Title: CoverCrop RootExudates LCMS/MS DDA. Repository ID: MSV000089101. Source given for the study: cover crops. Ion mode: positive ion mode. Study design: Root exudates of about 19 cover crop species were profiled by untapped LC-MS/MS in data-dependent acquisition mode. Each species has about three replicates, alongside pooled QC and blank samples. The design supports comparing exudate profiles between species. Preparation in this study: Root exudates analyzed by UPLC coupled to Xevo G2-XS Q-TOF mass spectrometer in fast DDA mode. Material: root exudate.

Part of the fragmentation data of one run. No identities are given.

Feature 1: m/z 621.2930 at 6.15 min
106.078;62 | 114.095;42 | 207.066;39 | 265.110;100 | 310.263;42 | 351.100;55 | 416.007;37 | 443.811;44
464.826;52 | 465.319;41 | 520.871;38 | 521.934;39 | 534.245;59 | 540.898;38 | 549.896;57 | 560.303;38
560.692;68 | 606.473;38

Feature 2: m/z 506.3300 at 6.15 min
114.061;35 | 114.089;69 | 121.029;42 | 166.122;36 | 189.064;36 | 196.100;42 | 206.101;64 | 228.158;36
263.120;45 | 284.184;39 | 286.194;38 | 324.253;40 | 335.080;38 | 408.283;36 | 443.835;100 | 478.248;38
488.210;46 | 500.394;73

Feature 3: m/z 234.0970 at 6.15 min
107.086;10 | 115.056;11 | 116.051;7 | 119.084;15 | 127.055;8 | 128.064;19 | 129.070;81 | 129.078;19
130.066;6 | 130.074;14 | 141.056;6 | 145.109;6 | 147.122;12 | 154.067;6 | 156.082;100 | 157.083;18
217.152;9 | 219.100;9

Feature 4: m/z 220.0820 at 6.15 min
91.052;6 | 95.081;7 | 115.055;78 | 116.056;7 | 121.109;9 | 123.081;5 | 135.123;5 | 140.050;14
142.065;100 | 142.074;30 | 143.071;15 | 146.107;5 | 149.066;12 | 159.029;21 | 161.134;8 | 179.090;5
206.091;6 | 218.096;7

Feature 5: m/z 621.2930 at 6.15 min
133.092;25 | 207.068;30 | 207.143;25 | 325.187;41 | 464.839;71 | 475.182;48 | 492.443;27 | 492.853;43
520.868;26 | 521.368;72 | 541.422;24 | 548.919;33 | 549.403;100 | 556.412;32 | 579.419;34 | 591.224;32
612.917;38 | 613.428;34

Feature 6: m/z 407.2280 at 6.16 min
112.117;19 | 133.014;20 | 154.124;16 | 194.111;13 | 196.169;14 | 212.170;19 | 220.179;15 | 226.093;16
276.744;30 | 282.092;44 | 302.372;20 | 326.083;26 | 326.286;14 | 349.182;14 | 349.198;22 | 363.225;18
389.172;16 | 389.234;100

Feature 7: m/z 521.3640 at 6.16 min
163.074;3 | 196.173;3 | 207.068;7 | 210.192;3 | 244.230;3 | 251.093;4 | 265.106;2 | 309.149;3
309.291;100 | 310.292;15 | 310.315;4 | 344.275;4 | 352.804;2 | 389.803;3 | 481.239;2 | 485.082;3
490.380;3 | 504.308;4

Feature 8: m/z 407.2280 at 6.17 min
107.057;16 | 114.092;64 | 114.097;24 | 126.100;27 | 168.072;15 | 220.184;20 | 227.044;15 | 229.069;24
229.077;34 | 230.226;16 | 262.117;15 | 300.128;22 | 321.219;17 | 348.224;16 | 349.191;30 | 349.207;24
389.193;16 | 389.231;100

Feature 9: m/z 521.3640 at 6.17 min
93.072;4 | 105.036;4 | 114.094;6 | 227.182;7 | 247.069;4 | 309.291;100 | 310.306;5 | 322.171;4
342.179;4 | 409.197;4 | 416.136;8 | 459.278;3 | 461.263;5 | 475.238;5 | 479.237;4 | 503.299;4
505.201;3 | 511.426;4

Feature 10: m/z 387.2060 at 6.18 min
114.100;17 | 123.120;18 | 169.053;18 | 215.073;18 | 231.116;28 | 261.090;24 | 281.225;21 | 284.258;28
295.175;18 | 304.132;43 | 305.103;47 | 305.132;67 | 305.146;100 | 326.279;23 | 328.214;17 | 329.175;19
347.182;46 | 369.150;17

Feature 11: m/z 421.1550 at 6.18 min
87.010;11 | 111.045;31 | 114.092;11 | 129.055;51 | 156.135;7 | 157.051;100 | 197.117;9 | 207.062;16
207.073;19 | 208.067;14 | 215.096;97 | 215.131;23 | 216.101;7 | 256.178;7 | 270.160;8 | 301.194;7
305.108;13 | 345.153;7

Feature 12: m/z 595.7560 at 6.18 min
114.094;36 | 147.089;26 | 209.173;42 | 265.109;100 | 397.305;48 | 404.845;39 | 434.341;47 | 461.359;32
473.982;31 | 498.116;46 | 510.057;36 | 513.279;26 | 524.355;33 | 542.061;30 | 548.099;28 | 579.437;41
579.463;57 | 591.438;32

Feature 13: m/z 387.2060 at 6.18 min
114.091;13 | 198.137;13 | 203.029;18 | 210.158;37 | 244.092;28 | 261.112;20 | 266.251;15 | 288.114;17
304.144;50 | 305.104;16 | 305.136;100 | 305.154;45 | 306.149;22 | 318.092;18 | 337.048;17 | 337.835;14
347.158;24 | 370.266;18

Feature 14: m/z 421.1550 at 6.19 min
87.006;11 | 87.045;28 | 111.043;13 | 111.048;27 | 129.058;52 | 139.039;21 | 149.020;11 | 149.028;11
150.032;8 | 157.049;100 | 189.053;9 | 207.064;30 | 215.091;90 | 215.125;16 | 216.094;10 | 230.107;11
265.107;24 | 363.141;22

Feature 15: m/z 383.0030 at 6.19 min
86.102;7 | 91.053;8 | 98.107;18 | 109.068;7 | 136.899;9 | 149.025;9 | 150.031;8 | 151.074;7
159.015;100 | 213.199;8 | 233.158;7 | 269.151;8 | 277.188;9 | 291.170;9 | 297.081;7 | 325.227;10
343.084;15 | 343.098;8

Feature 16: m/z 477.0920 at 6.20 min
149.020;96 | 188.115;51 | 191.072;59 | 207.064;67 | 208.137;63 | 222.104;68 | 245.195;50 | 247.069;55
263.089;78 | 265.109;68 | 266.112;56 | 279.205;56 | 389.818;68 | 394.748;85 | 400.781;50 | 419.124;100
442.296;63 | 445.152;56

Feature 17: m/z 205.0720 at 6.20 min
101.039;2 | 107.077;2 | 119.053;2 | 120.101;2 | 121.030;4 | 121.086;3 | 127.057;26 | 128.060;5
129.073;2 | 164.057;2 | 165.070;5 | 178.076;13 | 179.093;2 | 189.071;19 | 190.078;54 | 191.082;3
202.079;18 | 203.086;100

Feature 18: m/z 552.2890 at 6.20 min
135.096;45 | 159.020;98 | 207.047;43 | 257.079;49 | 343.226;66 | 352.112;42 | 363.257;98 | 367.275;55
370.317;45 | 374.793;100 | 408.792;43 | 424.673;81 | 461.206;51 | 478.572;57 | 481.270;46 | 505.211;53
512.263;59 | 535.385;64

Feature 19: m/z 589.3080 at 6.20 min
114.091;90 | 237.222;57 | 281.117;86 | 281.126;100 | 283.117;49 | 369.108;59 | 427.208;75 | 432.302;57
442.080;51 | 488.656;57 | 508.230;78 | 514.869;56 | 558.298;65 | 559.311;47 | 574.765;49 | 575.235;47
578.949;47 | 580.905;73

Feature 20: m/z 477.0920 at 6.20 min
102.065;21 | 149.024;42 | 156.142;30 | 207.064;22 | 207.073;45 | 253.061;23 | 265.108;100 | 272.120;21
294.227;21 | 303.099;31 | 336.231;42 | 363.192;22 | 401.202;35 | 435.338;24 | 437.167;23 | 437.206;55
441.212;23 | 472.839;31

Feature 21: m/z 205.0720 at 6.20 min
77.041;2 | 91.065;2 | 105.069;2 | 106.065;4 | 106.077;2 | 107.076;6 | 117.064;2 | 121.101;4
127.055;26 | 128.061;9 | 145.106;3 | 165.069;11 | 178.077;16 | 179.085;6 | 189.071;39 | 190.078;68
202.078;29 | 203.086;100

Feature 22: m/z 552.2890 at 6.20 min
133.068;42 | 265.112;51 | 340.265;50 | 348.960;100 | 464.326;54 | 470.142;36 | 535.247;60

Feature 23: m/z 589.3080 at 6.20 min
138.084;26 | 201.094;41 | 208.078;26 | 219.074;35 | 224.187;30 | 229.050;31 | 281.111;66 | 282.121;86
314.060;29 | 341.254;45 | 413.076;42 | 452.847;27 | 472.132;31 | 475.016;35 | 501.790;100 | 555.200;28
572.352;27 | 580.913;30

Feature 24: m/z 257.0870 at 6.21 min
91.055;100 | 105.032;47 | 105.069;35 | 111.080;25 | 115.055;31 | 117.071;36 | 128.064;50 | 129.073;23
131.087;35 | 141.070;31 | 155.085;67 | 155.093;37 | 159.078;24 | 171.080;35 | 178.079;21 | 183.118;31
193.103;22 | 196.092;30

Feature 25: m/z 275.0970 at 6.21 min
91.054;46 | 91.059;13 | 105.034;100 | 111.082;17 | 115.053;13 | 123.082;11 | 141.072;21 | 142.079;12
143.086;29 | 145.032;12 | 147.046;16 | 155.084;16 | 157.112;11 | 171.078;12 | 183.120;22 | 201.127;13
211.119;23 | 229.132;12

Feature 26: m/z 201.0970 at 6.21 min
77.041;25 | 91.047;15 | 91.056;100 | 95.085;23 | 105.032;85 | 116.061;14 | 128.062;16 | 131.052;13
131.085;23 | 141.034;14 | 141.071;27 | 141.080;13 | 153.066;25 | 153.078;14 | 155.088;17 | 157.069;15
157.105;28 | 168.093;22

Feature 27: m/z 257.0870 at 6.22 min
91.054;80 | 105.033;53 | 105.070;32 | 117.072;16 | 128.062;23 | 129.071;27 | 131.082;27 | 131.089;17
141.070;24 | 142.076;18 | 143.087;18 | 155.088;100 | 155.098;17 | 167.089;18 | 168.095;28 | 183.114;20
193.108;34 | 196.091;21

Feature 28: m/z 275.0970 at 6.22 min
77.039;24 | 91.050;39 | 91.055;93 | 91.061;27 | 105.033;95 | 105.044;26 | 105.072;22 | 111.078;40
111.085;27 | 131.086;43 | 142.077;24 | 143.086;33 | 145.030;40 | 155.085;100 | 169.107;25 | 183.115;27
191.135;30 | 229.120;45

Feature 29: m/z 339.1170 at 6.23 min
111.086;5 | 140.030;5 | 254.256;6 | 256.075;5 | 268.073;44 | 269.076;8 | 270.088;17 | 270.102;6
281.081;16 | 281.187;6 | 282.088;8 | 291.109;4 | 293.096;16 | 304.106;12 | 307.092;6 | 322.119;100
322.215;5 | 323.118;7

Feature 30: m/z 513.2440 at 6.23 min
86.057;37 | 116.072;55 | 128.069;38 | 205.090;61 | 213.011;62 | 265.108;55 | 266.123;55 | 293.689;70
306.174;53 | 308.076;51 | 352.187;39 | 363.114;42 | 380.205;41 | 386.823;55 | 389.161;56 | 432.146;39
432.271;100 | 432.286;74

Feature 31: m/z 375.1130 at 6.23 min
111.050;7 | 112.115;6 | 127.076;6 | 160.127;10 | 180.020;5 | 197.042;100 | 198.043;11 | 254.130;6
277.232;6 | 287.136;13 | 289.110;9 | 293.017;8 | 311.188;9 | 316.161;12 | 336.160;7 | 358.166;7
358.212;6 | 358.259;10

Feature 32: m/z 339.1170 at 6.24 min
140.036;8 | 223.040;5 | 256.075;8 | 268.065;13 | 268.074;33 | 268.092;4 | 269.080;7 | 270.087;16
270.096;7 | 281.083;18 | 292.104;11 | 293.086;15 | 304.111;4 | 307.107;7 | 321.142;6 | 322.120;100
323.118;12 | 323.131;8

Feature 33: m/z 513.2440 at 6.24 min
114.095;48 | 165.145;48 | 195.110;46 | 207.076;49 | 233.143;65 | 248.212;61 | 254.250;58 | 257.235;43
265.097;44 | 321.275;48 | 332.258;41 | 350.253;65 | 360.697;76 | 432.269;100 | 437.750;68 | 439.176;53
446.344;54 | 487.154;53

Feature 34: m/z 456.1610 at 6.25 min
87.047;3 | 111.046;2 | 129.052;2 | 129.062;3 | 139.040;2 | 149.025;25 | 150.026;1 | 157.052;14
158.061;1 | 207.066;22 | 215.091;100 | 216.091;2 | 216.101;3 | 265.109;8

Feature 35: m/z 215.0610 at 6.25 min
57.037;16 | 71.015;78 | 87.017;19 | 87.047;13 | 91.055;20 | 99.010;53 | 99.050;19 | 111.042;100
111.053;18 | 120.018;18 | 129.054;45 | 129.066;27 | 142.078;17 | 146.102;12 | 156.095;11 | 175.053;17
175.074;19 | 189.079;11

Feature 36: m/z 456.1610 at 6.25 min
87.042;1 | 87.050;1 | 111.046;1 | 129.054;3 | 129.063;1 | 149.024;28 | 149.034;6 | 157.050;13
157.057;4 | 158.058;2 | 207.065;22 | 207.076;8 | 208.071;2 | 215.092;100 | 216.091;6 | 216.102;5
265.110;13

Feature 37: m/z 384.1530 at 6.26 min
124.075;50 | 125.079;5 | 125.089;4 | 151.077;4 | 152.108;15 | 153.122;5 | 155.090;5 | 180.098;7
180.109;6 | 222.105;12 | 222.120;5 | 234.115;5 | 250.143;7 | 260.121;5 | 278.140;100 | 279.148;4
282.243;6 | 290.135;6

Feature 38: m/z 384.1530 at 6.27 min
107.044;6 | 107.050;6 | 124.076;51 | 152.108;9 | 159.015;28 | 180.102;20 | 181.109;8 | 207.104;11
213.198;6 | 222.112;8 | 236.095;5 | 248.151;7 | 250.144;7 | 263.117;10 | 278.145;100 | 279.143;18
282.247;26 | 341.077;6

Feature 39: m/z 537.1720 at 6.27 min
100.111;47 | 100.115;20 | 114.096;21 | 207.068;32 | 229.159;20 | 265.103;38 | 265.115;36 | 273.723;20
275.041;21 | 310.120;24 | 313.123;27 | 319.244;21 | 323.153;100 | 324.154;23 | 325.263;23 | 452.673;36
474.383;19 | 479.151;29

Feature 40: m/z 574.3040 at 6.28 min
100.110;65 | 181.125;54 | 194.088;64 | 208.076;67 | 265.111;58 | 290.149;57 | 295.124;71 | 302.238;55
322.235;54 | 331.191;59 | 350.095;66 | 433.359;62 | 434.152;100 | 459.984;69 | 483.384;58 | 530.121;79
539.366;72 | 566.349;57

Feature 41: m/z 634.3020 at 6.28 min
133.096;100 | 134.086;86 | 276.163;80 | 305.168;67 | 362.870;58 | 386.442;65 | 390.180;62 | 411.114;56
437.224;64 | 453.093;59 | 523.695;61 | 586.357;65 | 588.282;59 | 590.224;86 | 594.274;70 | 626.465;85
628.091;55 | 628.210;68

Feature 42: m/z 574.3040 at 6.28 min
133.089;64 | 143.082;45 | 159.084;52 | 161.064;75 | 167.118;74 | 196.172;45 | 207.066;100 | 285.054;53
293.063;45 | 413.179;45 | 456.766;52 | 502.315;79 | 508.017;45 | 520.794;45 | 523.644;64 | 526.414;68
528.204;48 | 548.250;54

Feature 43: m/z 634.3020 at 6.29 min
107.059;55 | 133.087;60 | 223.137;90 | 230.162;56 | 255.155;48 | 281.123;58 | 284.215;89 | 329.143;49
343.086;68 | 347.169;51 | 490.059;55 | 517.393;48 | 552.370;47 | 586.133;100 | 587.476;54 | 589.326;49
613.381;51 | 614.181;59

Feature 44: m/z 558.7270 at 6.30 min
114.088;35 | 207.064;37 | 210.144;24 | 247.096;26 | 271.123;37 | 281.115;100 | 282.123;25 | 301.080;54
311.256;35 | 351.249;46 | 382.173;38 | 423.998;24 | 427.313;30 | 439.386;24 | 462.868;40 | 476.846;24
494.402;25 | 539.956;27

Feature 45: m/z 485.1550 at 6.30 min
114.092;55 | 114.099;40 | 149.036;42 | 170.123;43 | 182.158;38 | 187.137;66 | 207.065;39 | 261.083;58
276.731;39 | 277.069;56 | 280.226;44 | 337.162;69 | 354.213;43 | 375.861;100 | 379.132;43 | 436.322;41
438.247;60 | 457.383;42

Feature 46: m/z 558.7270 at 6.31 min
96.082;21 | 114.092;27 | 184.139;16 | 224.135;16 | 231.135;17 | 268.210;15 | 275.203;19 | 281.115;100
301.075;20 | 324.755;18 | 351.254;17 | 354.280;15 | 367.295;30 | 381.814;18 | 395.739;17 | 440.684;18
482.358;21 | 483.145;21

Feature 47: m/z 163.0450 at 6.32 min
77.034;18 | 77.039;60 | 77.045;41 | 91.057;9 | 103.060;6 | 105.034;100 | 105.067;5 | 105.076;23
106.042;20 | 108.057;5 | 115.054;11 | 119.084;5 | 128.058;9 | 133.000;7 | 135.076;6 | 144.085;8
147.065;7 | 161.035;6

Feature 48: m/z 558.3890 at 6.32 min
223.147;51 | 228.158;99 | 245.190;56 | 265.117;100 | 290.113;50 | 296.245;63 | 348.104;53 | 383.348;53
388.309;50 | 429.668;50 | 433.819;68 | 434.333;74 | 441.985;69 | 492.001;51 | 503.188;52 | 513.221;82
517.284;68 | 529.912;67

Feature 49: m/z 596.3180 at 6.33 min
114.093;45 | 220.193;60 | 315.116;59 | 323.227;47 | 331.283;68 | 339.191;56 | 375.222;100 | 386.651;56
396.122;47 | 434.992;49 | 469.192;52 | 503.138;49 | 540.580;54 | 544.387;57 | 575.813;100 | 579.453;63
587.846;60 | 593.938;46

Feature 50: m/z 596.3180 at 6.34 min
100.113;50 | 217.125;59 | 228.174;100 | 234.056;60 | 275.131;55 | 312.758;60 | 324.753;59 | 332.256;89
341.258;53 | 367.932;67 | 397.270;71 | 408.009;46 | 424.350;63 | 446.340;60 | 468.073;48 | 490.391;71
537.698;58 | 559.260;66

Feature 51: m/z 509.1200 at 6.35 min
149.026;7 | 207.066;14 | 296.986;6 | 324.976;6 | 324.989;5 | 325.987;5 | 355.022;7 | 368.969;100
368.982;51 | 369.973;29 | 370.974;22 | 379.024;8 | 383.015;5 | 409.022;13 | 409.978;5 | 427.018;46
428.014;12 | 429.020;9

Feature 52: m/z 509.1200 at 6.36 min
86.064;5 | 207.066;6 | 220.948;4 | 262.990;5 | 324.985;5 | 326.990;4 | 364.977;10 | 368.968;100
369.968;15 | 369.989;10 | 370.977;5 | 379.024;4 | 409.007;7 | 422.008;4 | 423.019;5 | 427.005;11
427.021;23 | 428.010;11

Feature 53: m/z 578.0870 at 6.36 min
149.024;58 | 150.028;3 | 204.980;1 | 207.065;100 | 208.069;9 | 226.035;2 | 226.046;2 | 297.041;4
309.050;2 | 352.997;10 | 354.004;2 | 355.081;24 | 356.085;3 | 411.039;71 | 412.043;12 | 413.043;2
429.050;2 | 559.055;4

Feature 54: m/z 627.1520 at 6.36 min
149.025;19 | 207.066;15 | 265.108;100 | 266.112;11 | 375.104;7 | 403.101;63 | 404.102;9 | 479.159;6
511.162;11

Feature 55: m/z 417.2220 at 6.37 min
134.097;100 | 135.100;7 | 143.081;40 | 149.024;6 | 171.007;14 | 191.121;7 | 210.156;4 | 210.165;8
210.177;3 | 219.108;4 | 219.117;13 | 223.139;7 | 229.042;12 | 229.055;20 | 238.155;12 | 299.226;4
304.160;4 | 329.189;4

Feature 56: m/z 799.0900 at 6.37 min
149.025;13 | 189.063;1 | 207.066;100 | 208.072;10 | 296.198;1 | 368.974;5 | 427.017;11 | 428.016;2
574.024;1 | 575.027;8 | 576.031;1 | 632.057;2 | 633.074;11 | 634.088;2 | 780.094;4 | 781.082;40
782.083;10 | 799.096;83

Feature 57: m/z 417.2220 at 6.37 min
58.068;5 | 115.087;18 | 115.094;6 | 134.096;100 | 135.100;9 | 143.082;41 | 149.026;23 | 171.000;9
171.009;22 | 207.069;7 | 210.161;11 | 223.134;7 | 229.048;37 | 229.057;24 | 230.054;9 | 278.104;8
304.182;6 | 329.192;8

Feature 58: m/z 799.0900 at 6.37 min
149.023;10 | 149.034;2 | 207.066;100 | 208.070;12 | 368.969;3 | 427.009;7 | 427.025;5 | 427.999;2
429.017;3 | 575.027;6 | 576.026;2 | 633.074;14 | 634.060;2 | 634.088;3 | 780.093;2 | 781.086;34
782.087;13 | 799.095;75

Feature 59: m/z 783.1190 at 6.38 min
166.090;3 | 204.985;4 | 207.062;6 | 207.070;6 | 353.001;5 | 407.248;5 | 411.038;15 | 413.037;3
559.047;3 | 575.188;4 | 597.077;7 | 601.410;3 | 650.170;5 | 657.291;4 | 733.524;3 | 768.872;3
779.386;3 | 783.124;100

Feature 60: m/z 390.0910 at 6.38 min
91.055;2 | 112.116;2 | 121.027;2 | 138.053;2 | 149.024;100 | 150.029;2 | 150.094;7 | 204.982;5
207.066;48 | 208.067;2 | 232.170;2 | 237.118;1 | 260.168;1 | 278.179;1 | 297.040;21 | 298.068;2
352.186;1 | 355.087;8
